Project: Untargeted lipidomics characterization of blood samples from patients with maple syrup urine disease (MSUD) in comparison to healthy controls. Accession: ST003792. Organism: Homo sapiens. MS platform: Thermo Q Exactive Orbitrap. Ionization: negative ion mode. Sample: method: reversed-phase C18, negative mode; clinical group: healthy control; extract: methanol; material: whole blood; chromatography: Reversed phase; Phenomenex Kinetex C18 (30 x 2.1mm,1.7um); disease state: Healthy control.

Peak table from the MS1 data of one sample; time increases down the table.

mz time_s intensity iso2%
1497.9083 92 1.5e4 -
1123.4304 92 1.4e4 -
477.3586 92 1.3e4 -
1284.4929 92 1.2e4 -
513.1224 92 9.0e3 -
1123.8029 92 8.8e3 -
331.1402 92 6.2e3 -
261.0982 92 6.1e3 -
141.0214 92 5.5e3 -
223.1700 92 1.3e5 -
1498.4080 92 2.8e4 -
1284.3541 92 2.2e4 -
1265.6262 92 1.6e4 -
1284.2039 92 1.6e4 -
1107.4233 92 1.4e4 -
1476.7319 92 1.3e4 -
998.4916 92 1.3e4 -
343.2281 92 1.1e4 -
620.3572 92 1.1e4 -
283.1665 92 7.0e3 -
282.2441 92 6.6e3 -
283.2480 92 5.8e3 -
459.2029 93 5.3e4 -
598.3734 93 1.8e4 -
284.2235 93 1.4e4 -
594.3417 93 1.1e4 -
432.8680 93 8.1e3 -
301.1295 93 6.5e3 -
1284.0618 93 1.4e4 -
321.2437 93 8.0e3 -
271.1554 93 5.8e3 -
398.9818 93 5.0e3 -
211.1699 94 1.0e5 -
313.1561 94 1.7e4 -
476.2275 94 1.4e4 -
285.1346 94 6.3e3 -
385.2597 94 5.6e3 -
137.0262 94 5.6e3 -
507.3203 94 4.1e4 -
364.2262 94 2.4e4 -
659.1430 94 1.5e4 -
490.8923 94 8.2e3 -
363.2543 94 7.7e3 -
193.0863 94 6.6e3 -
178.0501 94 6.0e3 -
161.0809 95 9.3e3 -
134.0347 95 5.0e3 -
319.2280 95 1.2e5 -
328.2366 95 9.9e3 -
202.1079 95 6.1e3 -
1447.0626 96 3.6e4 -
1240.6263 96 3.4e4 -
1447.2296 96 3.1e4 -
1240.4821 96 3.0e4 -
1425.7188 96 2.6e4 -
1240.1964 96 2.6e4 -
1221.9028 96 2.4e4 -
1085.0453 96 2.0e4 -
1222.0454 96 1.6e4 -
1069.1612 96 1.5e4 -
1426.2193 96 1.2e4 -
139.0751 96 8.5e3 -
331.1402 96 7.1e3 -
217.0713 96 6.1e3 -
283.2806 96 5.4e3 -
277.1844 96 5.6e4 -
1425.8848 96 3.5e4 -
1447.7310 96 2.8e4 -
1085.4207 96 2.3e4 -
1222.3306 96 1.9e4 -
1069.0383 96 1.5e4 -
964.7079 96 1.2e4 -
187.0605 96 1.1e4 -
582.3777 96 1.1e4 -
275.1687 96 8.0e3 -
287.1139 96 7.4e3 -
1069.6632 96 7.3e3 -
593.1227 96 6.3e3 -
1240.3392 97 2.7e4 -
1447.3986 97 2.6e4 -
236.9919 97 2.3e4 -
1426.0533 97 2.0e4 -
257.2123 97 1.8e4 -
1426.3881 97 1.7e4 -
964.4863 97 1.4e4 -
283.1917 97 7.6e3 -
1222.4747 97 1.7e4 -
618.3418 97 1.4e4 -
1085.1712 97 1.3e4 -
345.2647 97 7.9e3 -
303.1449 97 6.9e3 -
241.0563 97 6.8e3 -
225.1491 98 1.5e4 -
492.2734 98 1.5e4 -
1069.4131 98 1.4e4 -
234.1579 98 6.4e3 -
284.0301 98 6.0e3 -
623.1648 98 4.8e4 54
281.1735 98 2.5e4 -
627.1606 98 2.2e4 -
